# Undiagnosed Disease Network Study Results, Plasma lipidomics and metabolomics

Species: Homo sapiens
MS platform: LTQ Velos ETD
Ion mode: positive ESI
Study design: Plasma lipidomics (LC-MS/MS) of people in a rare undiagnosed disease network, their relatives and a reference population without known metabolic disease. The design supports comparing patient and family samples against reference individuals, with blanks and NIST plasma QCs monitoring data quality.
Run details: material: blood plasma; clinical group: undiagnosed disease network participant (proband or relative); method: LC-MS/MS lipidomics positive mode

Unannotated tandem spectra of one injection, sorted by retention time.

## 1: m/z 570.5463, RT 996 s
553.504, 16.8
552.528, 8.5
496.562, 5.5
328.376, 10.0
273.265, 5.4
272.276, 100.0
254.286, 27.7
225.151, 48.9
207.148, 5.2
151.033, 4.6
149.076, 5.7
137.145, 5.9
135.089, 12.2
121.110, 5.2

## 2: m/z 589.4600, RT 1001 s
571.449, 17.4
553.602, 4.5
531.361, 100.0
501.382, 4.7
321.371, 5.1
307.237, 5.9

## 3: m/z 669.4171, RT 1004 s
652.712, 14.9
651.378, 13.3
625.259, 5.8
623.552, 16.8
611.253, 100.0
609.426, 17.5
587.342, 22.3
538.408, 8.4
429.333, 7.1
341.267, 7.4
311.289, 34.3
293.199, 7.5
283.140, 7.8
275.220, 6.8

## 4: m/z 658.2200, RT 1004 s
313.095, 4.6
311.098, 4.7
239.076, 42.2
238.079, 31.6
237.079, 100.0
163.060, 6.4

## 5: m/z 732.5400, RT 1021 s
186.111, 10.0
185.099, 28.7
184.090, 100.0

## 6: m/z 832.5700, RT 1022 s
750.469, 16.4
186.060, 6.5
184.974, 22.4
183.986, 100.0

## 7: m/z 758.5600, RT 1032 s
186.016, 10.3
185.004, 28.0
184.024, 100.0

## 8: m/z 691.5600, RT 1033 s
673.638, 10.6
186.021, 10.3
185.030, 28.0
184.008, 100.0

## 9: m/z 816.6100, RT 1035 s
799.743, 4.8
798.793, 12.9
798.141, 4.6
785.641, 4.2
784.696, 12.8
778.541, 7.3
758.593, 100.0
757.631, 32.9
756.920, 15.8
741.372, 5.5
654.726, 4.0
546.367, 13.3
184.116, 10.9

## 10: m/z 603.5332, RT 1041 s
603.526, 100.0
547.501, 6.6
529.526, 12.0
341.382, 6.5
319.203, 52.2
267.194, 21.6
263.187, 43.0
249.161, 8.4
245.165, 11.5
175.172, 6.5
163.098, 6.9
161.159, 4.9
149.097, 6.9
135.060, 4.8

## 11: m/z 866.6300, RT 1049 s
848.744, 9.7
834.741, 5.4
830.858, 7.0
829.607, 11.3
828.748, 17.1
808.703, 100.0
807.728, 15.9
806.625, 4.7
781.536, 4.2
724.275, 4.7
645.794, 5.5
555.540, 4.8

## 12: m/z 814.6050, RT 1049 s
756.517, 100.0
755.522, 4.4
629.511, 52.2
628.545, 10.4
627.528, 5.5

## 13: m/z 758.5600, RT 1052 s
186.024, 10.3
185.030, 26.7
184.026, 100.0

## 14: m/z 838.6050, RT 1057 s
806.588, 9.2
780.578, 78.0
779.771, 17.5
778.558, 84.3
653.480, 100.0
502.494, 6.0

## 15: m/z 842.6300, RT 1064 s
805.628, 18.0
804.619, 62.4
784.585, 100.0
783.648, 18.8

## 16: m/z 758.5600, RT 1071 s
186.003, 10.1
185.014, 23.7
184.012, 100.0

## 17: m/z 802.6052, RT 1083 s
750.170, 5.3
743.526, 8.9
726.403, 5.6
720.455, 81.1
645.320, 7.6
624.608, 5.2
619.531, 41.3
619.458, 21.5
597.495, 6.6
444.214, 6.8
417.229, 5.2
185.076, 9.3
184.073, 100.0
146.982, 20.3

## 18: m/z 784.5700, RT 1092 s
186.052, 4.7
185.041, 19.0
184.046, 100.0

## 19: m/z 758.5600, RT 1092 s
634.452, 4.3
186.070, 9.1
184.988, 23.9
183.984, 100.0

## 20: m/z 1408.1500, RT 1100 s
888.678, 19.4
887.718, 80.0
886.735, 59.9
718.762, 4.4
705.625, 20.4
704.636, 100.0
703.677, 88.1

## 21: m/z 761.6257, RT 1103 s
761.617, 10.8
743.805, 13.7
732.559, 28.2
729.561, 20.6
719.341, 18.3
703.716, 49.5
702.972, 57.4
637.413, 19.0
621.286, 16.6
599.434, 16.4
521.441, 28.5
520.285, 12.7
500.169, 13.0
184.085, 100.0

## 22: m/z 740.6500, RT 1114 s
722.636, 12.7
710.749, 11.5
185.996, 8.9
185.006, 27.9
184.018, 100.0

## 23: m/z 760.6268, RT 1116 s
701.555, 38.5
577.563, 100.0
146.982, 11.2

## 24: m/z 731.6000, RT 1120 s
238.079, 4.8
237.079, 14.3
186.078, 11.4
185.077, 26.8
184.073, 100.0

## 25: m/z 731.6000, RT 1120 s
713.729, 15.8
683.331, 4.5
682.205, 77.9
681.228, 7.5
237.064, 9.4
186.097, 12.2
185.076, 25.9
184.049, 100.0

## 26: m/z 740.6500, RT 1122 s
722.641, 11.6
599.480, 7.1
186.015, 7.8
184.997, 22.3
184.016, 100.0

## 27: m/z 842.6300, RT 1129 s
810.621, 4.2
804.618, 15.7
784.612, 100.0
783.662, 20.4

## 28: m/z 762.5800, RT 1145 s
187.081, 11.1
186.078, 48.5
185.077, 44.3
184.073, 100.0
125.000, 4.3

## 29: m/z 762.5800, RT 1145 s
187.043, 14.6
186.042, 45.1
185.056, 52.9
184.039, 100.0

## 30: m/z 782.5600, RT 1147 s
723.540, 100.0
722.562, 25.0
599.553, 13.9
598.577, 8.6
184.082, 58.1

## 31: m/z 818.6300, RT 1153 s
781.595, 6.0
780.532, 11.5
761.144, 7.1
760.543, 100.0
759.536, 20.3
184.040, 82.3

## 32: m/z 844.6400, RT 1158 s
807.695, 9.0
806.579, 18.5
786.642, 100.0
785.668, 18.6
184.089, 8.1

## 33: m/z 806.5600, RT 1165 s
806.568, 25.9
747.493, 45.3
623.500, 100.0
601.518, 31.0
184.073, 15.4
146.982, 56.6

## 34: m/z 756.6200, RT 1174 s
186.078, 25.6
185.077, 33.2
184.073, 100.0

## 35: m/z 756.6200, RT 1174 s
186.055, 24.4
185.046, 39.8
184.062, 100.0

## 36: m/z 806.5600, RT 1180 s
806.567, 22.5
747.494, 44.3
623.501, 100.0
601.519, 26.0
184.073, 4.5
146.982, 45.9

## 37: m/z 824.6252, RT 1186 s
792.685, 21.3
766.636, 100.0
765.509, 39.7
544.366, 45.3

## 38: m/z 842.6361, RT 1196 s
784.650, 100.0
783.617, 31.5
659.526, 4.6
657.717, 10.7
184.093, 10.3

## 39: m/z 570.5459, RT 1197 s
553.502, 4.6
552.504, 4.0
496.503, 15.9
328.381, 15.7
272.273, 100.0
254.247, 22.7
225.165, 59.8
207.178, 6.9
172.111, 4.7
149.141, 6.8
137.126, 6.4
135.099, 8.7
123.067, 5.1
121.087, 5.9

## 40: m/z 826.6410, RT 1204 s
808.730, 25.5
807.878, 10.8
795.581, 5.9
768.684, 100.0
767.595, 44.7
766.605, 19.3
764.562, 7.9
686.467, 11.7
641.826, 16.0
520.411, 9.2
463.387, 10.7
387.028, 9.7
184.077, 7.3
177.040, 9.8

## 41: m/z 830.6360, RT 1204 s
771.556, 23.1
723.717, 4.6
658.183, 4.6
647.560, 100.0
646.547, 10.8
625.522, 5.2
375.052, 4.5
197.124, 4.4
185.076, 5.2
184.073, 45.1
148.973, 4.5
146.982, 14.4
137.069, 4.7
125.150, 4.3

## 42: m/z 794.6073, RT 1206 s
735.564, 79.6
734.752, 6.2
611.557, 16.3
184.086, 100.0

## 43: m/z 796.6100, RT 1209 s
737.454, 5.1
736.493, 17.7
612.523, 4.0
184.978, 16.6
184.001, 100.0

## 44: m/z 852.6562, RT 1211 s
834.622, 5.0
816.620, 4.8
794.593, 100.0
793.637, 15.5
792.521, 6.9
711.601, 6.9
464.304, 6.5

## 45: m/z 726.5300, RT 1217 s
708.568, 27.1
707.570, 5.6
390.280, 10.7
366.221, 46.6
365.245, 100.0
364.276, 76.0
363.296, 20.6
362.262, 31.2
361.261, 17.1

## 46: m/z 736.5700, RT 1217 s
186.078, 10.2
185.077, 25.3
184.073, 100.0

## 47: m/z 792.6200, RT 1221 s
734.579, 100.0
733.524, 10.7
732.485, 4.8
651.615, 4.4
184.034, 10.8

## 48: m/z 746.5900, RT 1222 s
703.528, 39.0
605.527, 5.6
186.094, 8.9
185.103, 25.8
184.102, 100.0

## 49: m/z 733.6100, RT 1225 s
186.078, 10.6
185.077, 26.5
184.073, 100.0

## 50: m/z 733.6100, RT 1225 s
715.670, 17.2
186.005, 10.0
185.009, 32.9
184.012, 100.0

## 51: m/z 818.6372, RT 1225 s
760.632, 100.0
759.587, 14.4
184.180, 16.9

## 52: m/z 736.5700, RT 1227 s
186.078, 10.7
185.077, 26.6
184.073, 100.0
125.000, 4.0

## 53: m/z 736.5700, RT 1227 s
186.073, 11.5
185.051, 28.1
184.040, 100.0

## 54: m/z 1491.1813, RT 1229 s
943.682, 100.0
774.650, 8.5
760.613, 71.2
731.629, 51.1

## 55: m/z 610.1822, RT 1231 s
418.996, 7.1
415.036, 10.5
400.985, 17.4
355.070, 100.0
344.976, 5.2
299.061, 19.3
285.009, 33.0
281.051, 20.7
266.999, 9.6
239.095, 11.9
221.084, 33.1
149.045, 18.3

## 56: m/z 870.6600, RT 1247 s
832.664, 14.2
812.582, 100.0
811.580, 12.1
810.825, 5.7

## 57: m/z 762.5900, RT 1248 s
378.260, 11.0
185.997, 8.9
184.991, 27.3
184.000, 100.0

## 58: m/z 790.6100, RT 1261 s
187.081, 9.7
186.078, 43.0
185.077, 40.1
184.073, 100.0
125.000, 4.1

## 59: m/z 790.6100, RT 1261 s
187.149, 7.1
186.057, 45.4
185.083, 48.3
184.061, 100.0

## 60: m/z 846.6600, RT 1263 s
809.682, 4.1
808.632, 24.0
788.592, 100.0
787.461, 8.8
184.121, 16.0
